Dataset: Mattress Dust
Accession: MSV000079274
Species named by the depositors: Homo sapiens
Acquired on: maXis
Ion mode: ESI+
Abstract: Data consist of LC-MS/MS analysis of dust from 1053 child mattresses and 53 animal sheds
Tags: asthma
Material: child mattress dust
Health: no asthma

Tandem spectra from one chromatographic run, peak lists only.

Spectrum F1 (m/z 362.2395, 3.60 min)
strong (>30%): 362.239

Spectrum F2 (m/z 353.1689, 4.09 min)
strong (>30%): 139.051 335.159 353.168
medium (5-30%): 97.043 109.103 121.041 122.036 133.100 140.052

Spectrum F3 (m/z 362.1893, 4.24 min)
strong (>30%): 227.061 362.188
medium (5-30%): 177.108 189.003 228.155 245.068

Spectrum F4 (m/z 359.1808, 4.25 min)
strong (>30%): 177.111 207.055 359.179
medium (5-30%): 133.083 145.016 161.063 163.028 183.080 184.986 189.043 218.094 227.056 233.068 240.112 245.075 277.093 337.173 338.162

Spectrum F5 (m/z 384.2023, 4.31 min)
strong (>30%): 384.202
medium (5-30%): 133.087 145.016 381.696

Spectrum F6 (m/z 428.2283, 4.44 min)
strong (>30%): 428.227
medium (5-30%): 133.088 425.733
weak (<5%): 426.719

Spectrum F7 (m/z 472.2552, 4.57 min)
strong (>30%): 472.254
medium (5-30%): 133.089 469.249 470.250

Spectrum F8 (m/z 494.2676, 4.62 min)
strong (>30%): 494.268
medium (5-30%): 133.085 144.080 177.110 491.262 491.758

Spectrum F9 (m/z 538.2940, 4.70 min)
strong (>30%): 538.293
medium (5-30%): 133.087 177.114 536.790

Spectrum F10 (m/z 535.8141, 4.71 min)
strong (>30%): 177.112 188.104

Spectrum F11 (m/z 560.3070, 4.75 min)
strong (>30%): 560.307
medium (5-30%): 133.085
weak (<5%): 144.076 166.088

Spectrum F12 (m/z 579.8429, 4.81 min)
strong (>30%): 133.086 177.110

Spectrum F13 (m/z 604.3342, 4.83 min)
strong (>30%): 604.333
medium (5-30%): 144.075 166.088 177.109 601.830

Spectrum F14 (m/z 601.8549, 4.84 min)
strong (>30%): 133.085 144.075 177.112

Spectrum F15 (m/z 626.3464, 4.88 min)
strong (>30%): 626.349
medium (5-30%): 133.086 144.077
weak (<5%): 177.112 623.350

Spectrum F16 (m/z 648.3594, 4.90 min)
strong (>30%): 648.360
medium (5-30%): 133.087 144.077 177.112 232.130 646.352
weak (<5%): 166.088 645.846

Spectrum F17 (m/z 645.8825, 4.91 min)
strong (>30%): 133.086 144.081 166.089 210.118

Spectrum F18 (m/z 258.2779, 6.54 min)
strong (>30%): 258.277
medium (5-30%): 214.252

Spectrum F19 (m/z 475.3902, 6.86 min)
strong (>30%): 240.230
medium (5-30%): 236.169 241.235 475.385
weak (<5%): 238.159

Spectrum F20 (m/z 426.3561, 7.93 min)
strong (>30%): 307.261
medium (5-30%): 109.103 308.265 426.356

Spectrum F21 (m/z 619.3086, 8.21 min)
strong (>30%): 619.308
medium (5-30%): 499.361
weak (<5%): 500.359 539.352

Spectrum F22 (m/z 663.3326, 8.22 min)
strong (>30%): 663.334
weak (<5%): 543.383 561.407

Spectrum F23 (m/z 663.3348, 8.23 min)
strong (>30%): 663.333
medium (5-30%): 543.384
weak (<5%): 544.391 563.408

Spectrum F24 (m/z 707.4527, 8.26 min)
strong (>30%): 707.454
weak (<5%): 228.204

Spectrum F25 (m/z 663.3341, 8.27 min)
strong (>30%): 663.331
medium (5-30%): 227.199 463.238

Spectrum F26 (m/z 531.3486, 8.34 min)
strong (>30%): 531.348

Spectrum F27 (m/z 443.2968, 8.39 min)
strong (>30%): 443.295
medium (5-30%): 283.259

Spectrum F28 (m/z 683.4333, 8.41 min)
strong (>30%): 683.432

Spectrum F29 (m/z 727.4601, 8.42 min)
strong (>30%): 727.460

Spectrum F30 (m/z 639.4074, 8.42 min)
strong (>30%): 639.407
weak (<5%): 553.293

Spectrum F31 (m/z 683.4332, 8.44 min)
strong (>30%): 683.435
weak (<5%): 247.205

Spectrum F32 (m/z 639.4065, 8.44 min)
strong (>30%): 639.408
weak (<5%): 553.305

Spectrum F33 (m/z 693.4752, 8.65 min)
strong (>30%): 693.474
weak (<5%): 133.085

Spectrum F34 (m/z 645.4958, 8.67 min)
strong (>30%): 133.087 177.111 213.220 257.247 627.470
medium (5-30%): 221.138 301.271 459.287 645.499

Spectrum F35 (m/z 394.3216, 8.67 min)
strong (>30%): 266.282 309.276 358.345
medium (5-30%): 91.058 267.287 310.284 359.347 394.323
weak (<5%): 304.257

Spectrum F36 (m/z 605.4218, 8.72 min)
strong (>30%): 605.422

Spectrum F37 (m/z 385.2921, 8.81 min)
strong (>30%): 385.291
medium (5-30%): 297.277
weak (<5%): 283.262 284.267 298.280 324.326

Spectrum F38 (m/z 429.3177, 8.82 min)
strong (>30%): 311.293 429.316
medium (5-30%): 312.296

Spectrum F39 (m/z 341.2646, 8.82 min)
strong (>30%): 341.265
medium (5-30%): 106.088 283.262
weak (<5%): 298.349

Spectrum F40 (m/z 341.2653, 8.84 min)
strong (>30%): 341.264
weak (<5%): 283.263

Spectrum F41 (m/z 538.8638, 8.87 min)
strong (>30%): 215.127 283.262
weak (<5%): 133.087

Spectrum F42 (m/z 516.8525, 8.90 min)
strong (>30%): 133.086 144.073 166.090 177.111 187.130 283.260 311.292 333.188

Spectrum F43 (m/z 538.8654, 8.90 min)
strong (>30%): 215.127 283.261
medium (5-30%): 133.085

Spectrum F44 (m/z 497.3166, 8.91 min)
strong (>30%): 497.317
medium (5-30%): 133.086 144.076 177.114 283.263 289.161 333.190 377.217 495.315

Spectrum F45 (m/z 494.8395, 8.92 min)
strong (>30%): 133.085 144.074 177.110 188.098 283.264 289.163 333.184 377.211 421.229

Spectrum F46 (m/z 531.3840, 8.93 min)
strong (>30%): 531.384

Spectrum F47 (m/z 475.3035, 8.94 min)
strong (>30%): 475.304
medium (5-30%): 144.076 177.108 282.273 283.264 289.156 377.208 413.287 472.804 473.339

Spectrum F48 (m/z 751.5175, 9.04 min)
strong (>30%): 751.517

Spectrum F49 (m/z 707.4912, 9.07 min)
strong (>30%): 707.492
weak (<5%): 133.086

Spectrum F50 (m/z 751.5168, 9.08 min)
strong (>30%): 751.517

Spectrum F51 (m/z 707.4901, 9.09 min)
strong (>30%): 707.490
weak (<5%): 704.456

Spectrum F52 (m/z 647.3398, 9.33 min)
strong (>30%): 647.340
weak (<5%): 239.085 283.261 527.391 528.387

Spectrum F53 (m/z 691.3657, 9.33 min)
strong (>30%): 691.366
weak (<5%): 571.420 572.412 591.433

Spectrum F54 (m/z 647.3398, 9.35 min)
strong (>30%): 647.339
weak (<5%): 527.388 567.385

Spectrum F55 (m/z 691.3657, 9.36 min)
strong (>30%): 691.365
medium (5-30%): 571.410

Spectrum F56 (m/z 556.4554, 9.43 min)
strong (>30%): 201.112 311.293 556.455
medium (5-30%): 202.114 312.297

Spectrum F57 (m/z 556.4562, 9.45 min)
strong (>30%): 201.112 311.293 312.297 556.454
medium (5-30%): 202.114
weak (<5%): 283.261 313.299

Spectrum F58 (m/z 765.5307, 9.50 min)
strong (>30%): 765.530
medium (5-30%): 283.262

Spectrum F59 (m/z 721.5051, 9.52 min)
strong (>30%): 721.504
weak (<5%): 283.260

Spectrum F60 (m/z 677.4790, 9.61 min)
strong (>30%): 677.478
medium (5-30%): 144.080
